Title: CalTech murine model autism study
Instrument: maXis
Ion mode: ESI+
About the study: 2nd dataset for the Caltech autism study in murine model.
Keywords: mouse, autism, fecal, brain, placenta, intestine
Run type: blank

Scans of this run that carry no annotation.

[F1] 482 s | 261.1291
(79.055 11)
(90.969 7)
(107.066 10)
(141.185 13)
(142.900 11)
(163.024 5)
(168.031 15)
(220.112 17)
(238.942 12)
(261.132 100)

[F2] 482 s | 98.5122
(79.020 26)
(87.008 46)
(93.020 20)
(95.018 14)
(96.011 100)

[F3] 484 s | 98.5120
(87.005 100)
(88.024 98)
(96.009 95)
(97.010 39)

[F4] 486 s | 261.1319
(87.043 68)
(152.074 65)
(154.010 74)
(186.981 59)
(195.010 94)
(206.114 62)
(218.930 91)
(224.048 56)
(243.034 79)
(243.184 100)
(259.116 94)

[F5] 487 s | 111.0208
(79.018 65)
(80.010 36)
(87.003 55)
(88.003 35)
(88.024 38)
(96.012 40)
(97.009 88)
(97.029 44)
(98.008 100)
(98.991 48)
(100.011 60)
(100.030 50)
(105.014 41)
(106.018 88)
(107.014 35)
(109.015 43)

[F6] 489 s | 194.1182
(80.949 7)
(113.056 9)
(135.044 56)
(136.045 13)
(136.072 5)
(149.081 7)
(150.995 10)
(164.983 5)
(175.096 8)
(194.119 100)

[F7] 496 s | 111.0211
(97.010 59)
(100.011 14)
(101.043 8)
(105.015 18)
(106.016 100)
(109.014 13)

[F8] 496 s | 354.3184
(75.025 16)
(77.007 8)
(95.016 7)
(101.045 5)
(112.121 5)
(114.079 5)
(129.079 6)
(145.089 5)
(147.081 5)
(184.078 9)
(224.186 6)
(229.197 6)
(264.270 12)
(272.916 8)
(285.263 8)
(289.251 6)
(313.287 10)
(317.710 6)
(331.303 59)
(332.312 10)
(349.311 15)
(354.319 100)

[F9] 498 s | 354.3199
(82.944 10)
(90.979 11)
(93.037 10)
(129.070 7)
(131.090 15)
(135.074 7)
(147.084 13)
(169.006 8)
(179.027 9)
(179.130 9)
(179.146 8)
(184.074 28)
(190.109 10)
(201.182 9)
(244.078 7)
(296.289 7)
(313.295 23)
(331.298 49)
(332.303 38)
(333.309 8)
(349.317 12)
(354.317 100)

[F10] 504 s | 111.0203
(84.013 42)
(87.004 89)
(88.004 41)
(88.023 100)
(93.049 47)
(96.007 55)
(97.010 75)
(97.029 58)
(98.963 51)
(99.012 38)
(99.085 26)
(100.011 68)
(105.012 44)
(106.015 92)
(107.015 32)
(108.851 26)
(109.016 42)
(111.022 37)

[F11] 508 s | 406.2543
(119.065 3)
(136.063 3)
(155.012 3)
(171.014 2)
(184.077 2)
(194.119 3)
(196.113 21)
(198.122 3)
(255.239 2)
(263.107 2)
(264.091 2)
(283.996 4)
(306.763 2)
(320.137 3)
(339.229 2)
(359.137 3)
(380.322 2)
(380.742 3)
(382.686 2)
(391.232 2)
(395.284 3)
(406.254 100)

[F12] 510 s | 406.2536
(110.078 3)
(134.098 3)
(144.083 3)
(168.082 3)
(178.080 2)
(180.087 3)
(194.099 3)
(196.112 16)
(197.117 4)
(210.909 3)
(212.146 3)
(225.127 2)
(256.922 2)
(264.079 2)
(278.985 3)
(295.899 3)
(301.098 4)
(321.268 4)
(342.888 3)
(347.094 2)
(351.245 3)
(406.252 100)

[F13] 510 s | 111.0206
(79.019 41)
(87.007 76)
(87.998 51)
(96.011 84)
(98.008 47)
(99.013 44)
(100.007 46)
(106.001 62)
(107.008 29)
(109.021 100)

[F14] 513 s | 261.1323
(115.038 10)
(115.962 11)
(147.140 9)
(149.134 11)
(200.146 12)
(218.118 9)
(224.884 7)
(225.052 10)
(242.935 17)
(243.077 7)
(246.048 9)
(261.131 100)

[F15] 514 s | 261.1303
(82.944 6)
(131.932 5)
(134.096 9)
(173.000 8)
(214.101 5)
(244.120 5)
(261.130 100)

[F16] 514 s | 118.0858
(107.025 6)
(118.086 100)

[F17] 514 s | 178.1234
(119.051 51)
(131.006 6)
(151.127 10)
(160.082 9)
(178.124 100)

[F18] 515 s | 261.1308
(158.021 11)
(166.074 7)
(202.001 7)
(261.131 100)

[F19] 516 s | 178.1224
(91.053 15)
(118.036 8)
(119.050 25)
(121.022 5)
(151.105 9)
(155.933 7)
(171.946 10)
(178.125 100)

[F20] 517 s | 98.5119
(87.004 61)
(87.989 32)
(96.010 24)
(97.006 100)

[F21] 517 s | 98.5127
(88.002 43)
(97.009 100)
(98.511 60)

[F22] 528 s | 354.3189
(75.027 6)
(77.004 16)
(81.033 6)
(97.101 6)
(115.075 8)
(117.072 7)
(133.085 10)
(135.082 6)
(136.091 5)
(147.082 6)
(184.081 13)
(186.949 6)
(284.856 8)
(295.278 6)
(313.292 5)
(317.017 6)
(330.855 6)
(331.255 8)
(331.306 70)
(332.306 25)
(349.314 8)
(354.318 100)

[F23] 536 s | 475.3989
(79.031 37)
(80.947 49)
(121.016 43)
(137.008 41)
(137.029 41)
(153.005 49)
(155.018 52)
(158.960 44)
(171.012 100)
(172.014 35)
(239.116 65)
(251.045 61)
(264.100 34)
(271.981 42)
(348.916 49)
(407.304 58)
(419.220 34)
(429.752 44)
(450.816 41)
(457.409 54)
(459.772 35)
(473.293 39)

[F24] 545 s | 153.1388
(104.961 10)
(109.020 9)
(111.021 11)
(135.090 6)
(142.963 6)
(153.140 100)

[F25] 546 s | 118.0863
(76.931 5)
(118.087 100)

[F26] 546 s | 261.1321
(134.061 6)
(170.059 4)
(189.087 6)
(220.931 6)
(223.046 9)
(261.133 100)

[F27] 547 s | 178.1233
(109.098 8)
(119.046 7)
(137.926 6)
(138.909 8)
(153.943 5)
(171.948 14)
(178.125 100)

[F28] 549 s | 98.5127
(88.005 34)
(96.008 26)
(97.011 100)

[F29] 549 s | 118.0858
(116.969 5)
(118.086 100)
(118.115 11)

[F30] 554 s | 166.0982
(82.928 8)
(124.086 40)
(125.089 7)
(136.976 13)
(150.073 13)
(166.099 100)

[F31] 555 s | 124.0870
(115.962 2)
(124.087 100)

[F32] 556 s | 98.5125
(82.068 91)
(87.002 97)
(88.007 100)
(97.002 97)

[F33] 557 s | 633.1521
(201.135 8)
(223.064 22)
(224.066 6)
(297.093 8)
(299.061 6)
(308.944 8)
(339.285 6)
(360.028 6)
(361.063 7)
(371.096 8)
(373.108 6)
(440.910 7)
(448.109 7)
(538.888 6)
(542.117 7)
(569.321 8)
(599.777 6)
(599.905 6)
(600.363 7)
(630.095 11)
(631.454 8)
(633.148 100)

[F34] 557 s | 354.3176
(75.026 6)
(77.023 9)
(93.036 10)
(111.049 13)
(155.130 8)
(184.073 8)
(184.950 7)
(203.077 7)
(240.075 12)
(276.075 6)
(289.928 9)
(290.900 10)
(313.289 13)
(324.829 6)
(330.887 7)
(331.231 8)
(331.297 72)
(332.307 40)
(334.110 15)
(349.310 7)
(351.302 7)
(354.320 100)

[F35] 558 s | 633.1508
(124.083 11)
(198.129 10)
(216.927 11)
(242.848 8)
(283.034 8)
(287.983 10)
(299.062 8)
(339.084 8)
(355.021 10)
(355.069 8)
(357.073 15)
(359.153 7)
(366.906 9)
(374.102 9)
(375.087 9)
(457.714 9)
(466.323 9)
(502.084 8)
(536.164 8)
(586.678 7)
(631.440 15)
(633.152 100)

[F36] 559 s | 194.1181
(89.060 6)
(109.958 5)
(125.032 6)
(125.111 7)
(133.086 12)
(135.042 18)
(136.046 4)
(152.078 6)
(154.136 8)
(194.120 100)

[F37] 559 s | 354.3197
(77.003 10)
(80.949 13)
(90.977 14)
(94.040 15)
(105.031 12)
(108.052 10)
(125.130 13)
(171.067 12)
(175.031 16)
(181.191 10)
(186.077 10)
(222.055 10)
(226.072 13)
(230.871 15)
(238.067 15)
(295.297 10)
(310.130 11)
(331.304 93)
(331.917 11)
(332.309 36)
(344.172 14)
(354.320 100)

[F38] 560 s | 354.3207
(75.026 15)
(77.003 13)
(97.020 11)
(117.071 36)
(121.073 11)
(131.091 15)
(147.082 32)
(173.065 10)
(216.924 12)
(222.054 11)
(228.978 17)
(236.923 15)
(288.824 11)
(316.761 13)
(331.259 10)
(331.304 100)
(332.300 21)
(333.281 13)
(333.305 25)
(349.323 15)
(352.157 11)
(352.350 12)

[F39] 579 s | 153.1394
(100.010 8)
(116.973 5)
(123.081 5)
(135.091 6)
(153.139 100)

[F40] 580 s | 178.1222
(119.048 8)
(153.985 8)
(178.124 100)

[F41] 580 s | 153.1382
(133.976 5)
(153.140 100)

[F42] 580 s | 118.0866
(76.921 5)
(118.085 100)

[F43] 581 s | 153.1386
(110.074 5)
(153.138 100)

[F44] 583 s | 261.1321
(154.942 4)
(154.969 6)
(173.107 5)
(182.894 4)
(183.177 4)
(210.891 7)
(220.867 5)
(230.048 8)
(230.902 8)
(238.009 6)
(261.129 100)

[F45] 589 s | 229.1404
(80.948 5)
(96.055 14)
(108.044 7)
(145.060 11)
(186.954 12)
(189.106 8)
(190.115 5)
(210.818 15)
(211.128 7)
(229.143 100)

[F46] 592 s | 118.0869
(94.944 7)
(118.085 100)

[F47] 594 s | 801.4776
(125.001 4)
(184.074 100)
(185.076 4)
(801.474 15)

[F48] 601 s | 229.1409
(77.005 9)
(108.046 8)
(117.978 9)
(143.994 6)
(188.984 12)
(202.091 7)
(205.965 7)
(211.088 10)
(218.111 4)
(229.142 100)

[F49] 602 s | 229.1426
(148.977 5)
(189.123 10)
(201.019 9)
(201.148 5)
(204.959 5)
(212.102 6)
(214.952 9)
(229.140 100)

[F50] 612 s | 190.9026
(86.996 33)
(107.059 98)
(131.001 52)
(132.996 62)
(144.982 40)
(164.119 57)
(188.123 100)

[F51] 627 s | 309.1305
(80.945 6)
(82.943 17)
(90.978 14)
(159.116 14)
(159.797 7)
(164.869 8)
(172.013 20)
(185.883 9)
(209.080 10)
(242.845 7)
(265.052 13)
(270.849 14)
(274.091 27)
(279.922 9)
(291.176 15)
(306.270 5)
(307.220 8)
(309.131 100)

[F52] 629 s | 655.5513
(134.994 11)
(153.004 32)
(155.019 14)
(171.015 91)
(173.010 10)
(193.070 14)
(198.075 13)
(297.986 10)
(304.986 15)
(323.245 20)
(325.261 19)
(339.275 11)
(407.300 75)
(408.301 21)
(501.008 11)
(582.474 12)
(635.499 11)
(637.551 59)
(638.410 11)
(639.524 12)
(653.535 60)
(655.550 100)

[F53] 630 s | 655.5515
(137.011 16)
(153.002 28)
(154.001 14)
(155.022 30)
(171.013 83)
(175.054 16)
(189.026 13)
(194.207 14)
(323.249 17)
(325.255 22)
(406.286 12)
(407.302 51)
(408.296 18)
(575.982 16)
(635.505 18)
(636.533 18)
(637.550 55)
(638.542 24)
(641.568 16)
(653.487 14)
(653.540 15)
(655.550 100)

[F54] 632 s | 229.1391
(95.085 6)
(97.101 9)
(108.044 18)
(119.972 11)
(130.081 8)
(149.070 17)
(175.132 7)
(184.895 9)
(189.109 17)
(197.176 13)
(211.123 11)
(214.112 7)
(216.113 10)
(229.142 100)

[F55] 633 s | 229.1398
(108.043 7)
(118.969 10)
(167.064 7)
(200.109 10)
(211.120 8)
(229.139 100)

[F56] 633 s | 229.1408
(80.948 5)
(108.050 5)
(109.047 4)
(120.086 5)
(121.970 7)
(154.053 7)
(166.923 5)
(182.945 5)
(182.972 8)
(186.983 7)
(188.980 5)
(196.102 5)
(204.967 12)
(205.045 6)
(213.121 4)
(229.141 100)

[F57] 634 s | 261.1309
(80.947 2)
(121.959 5)
(171.008 5)
(173.105 5)
(176.148 4)
(180.102 4)
(219.055 3)
(228.887 4)
(229.133 5)
(245.102 3)
(261.129 100)

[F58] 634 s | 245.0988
(82.943 10)
(115.027 13)
(124.083 5)
(186.113 10)
(187.034 10)
(201.112 12)
(205.034 17)
(217.176 10)
(230.095 10)
(245.100 100)

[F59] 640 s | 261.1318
(201.038 4)
(201.137 6)
(202.090 5)
(203.098 5)
(204.122 6)
(222.119 4)
(246.895 3)
(261.131 100)

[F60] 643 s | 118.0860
(116.972 18)
(117.073 8)
(117.979 12)
(118.087 100)

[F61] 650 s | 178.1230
(119.044 11)
(120.054 10)
(136.022 7)
(137.092 6)
(178.126 100)

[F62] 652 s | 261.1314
(162.101 7)
(184.881 7)
(218.049 6)
(219.056 6)
(220.102 6)
(259.121 7)
(261.132 100)

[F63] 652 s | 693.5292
(115.089 5)
(144.995 4)
(184.074 3)
(263.153 6)
(286.815 3)
(313.272 3)
(331.229 7)
(397.226 6)
(469.352 3)
(469.833 3)
(490.326 7)
(658.497 3)
(673.444 3)
(679.671 3)
(682.140 5)
(684.245 3)
(690.248 4)
(690.391 3)
(690.500 6)
(691.462 13)
(691.517 11)
(693.528 100)
